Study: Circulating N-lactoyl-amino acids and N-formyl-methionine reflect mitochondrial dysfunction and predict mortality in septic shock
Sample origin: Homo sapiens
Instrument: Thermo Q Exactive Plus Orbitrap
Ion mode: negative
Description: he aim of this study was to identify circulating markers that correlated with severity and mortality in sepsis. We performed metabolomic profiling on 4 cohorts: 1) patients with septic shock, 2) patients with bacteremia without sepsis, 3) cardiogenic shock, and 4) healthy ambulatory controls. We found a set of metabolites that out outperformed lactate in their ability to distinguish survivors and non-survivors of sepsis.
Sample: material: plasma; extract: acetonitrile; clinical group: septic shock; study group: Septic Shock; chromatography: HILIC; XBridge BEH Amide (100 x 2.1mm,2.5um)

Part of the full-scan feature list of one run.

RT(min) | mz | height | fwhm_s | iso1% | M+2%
5.47 | 258.964 | 1.5e5 | 13 | - | -
5.47 | 139.994 | 1.4e5 | 20 | - | -
5.47 | 293.919 | 1.4e5 | 16 | - | -
5.47 | 982.735 | 1.4e5 | 5 | - | -
5.47 | 510.885 | 1.3e5 | 13 | - | -
5.47 | 391.896 | 1.2e5 | 16 | - | -
5.47 | 356.923 | 1.2e5 | 13 | - | -
5.47 | 392.938 | 1.0e5 | 15 | - | -
5.47 | 644.800 | 1.0e5 | 17 | - | -
5.47 | 258.945 | 8.5e4 | 10 | - | -
5.47 | 199.038 | 7.9e4 | 15 | - | -
5.47 | 296.919 | 7.2e4 | 7 | - | -
5.47 | 942.806 | 7.1e4 | 6 | - | -
5.47 | 328.900 | 7.1e4 | 12 | - | -
5.47 | 904.728 | 6.0e4 | 5 | - | -
5.49 | 452.902 | 8.7e5 | 15 | 13 | 34
5.49 | 550.878 | 7.1e5 | 14 | 15 | 40
5.49 | 433.906 | 6.6e5 | 10 | 14 | -
5.49 | 604.866 | 4.6e5 | 15 | 17 | 47
5.49 | 552.896 | 4.5e5 | 12 | - | -
5.49 | 237.953 | 4.4e5 | 14 | - | -
5.49 | 842.830 | 4.4e5 | 8 | - | -
5.49 | 648.854 | 4.1e5 | 15 | - | -
5.49 | 140.979 | 2.8e5 | 14 | - | -
5.49 | 143.970 | 2.6e5 | 15 | - | -
5.49 | 155.923 | 2.3e5 | 16 | - | -
5.49 | 158.068 | 2.2e5 | 9 | - | -
5.49 | 134.944 | 2.0e5 | 9 | - | -
5.49 | 748.850 | 1.9e5 | 7 | - | -
5.49 | 980.742 | 1.4e5 | 12 | - | -
5.49 | 71.878 | 1.3e5 | 9 | - | -
5.49 | 412.908 | 1.3e5 | 15 | - | -
5.49 | 690.809 | 1.3e5 | 8 | - | -
5.49 | 940.808 | 1.2e5 | 9 | - | -
5.49 | 438.904 | 8.3e4 | 14 | - | -
5.49 | 102.064 | 8.2e4 | 26 | - | -
5.49 | 72.100 | 6.9e4 | 7 | - | -
5.49 | 213.961 | 6.8e4 | 16 | - | -
5.51 | 130.051 | 9.1e5 | 6 | - | -
5.51 | 356.940 | 7.2e5 | 13 | 12 | -
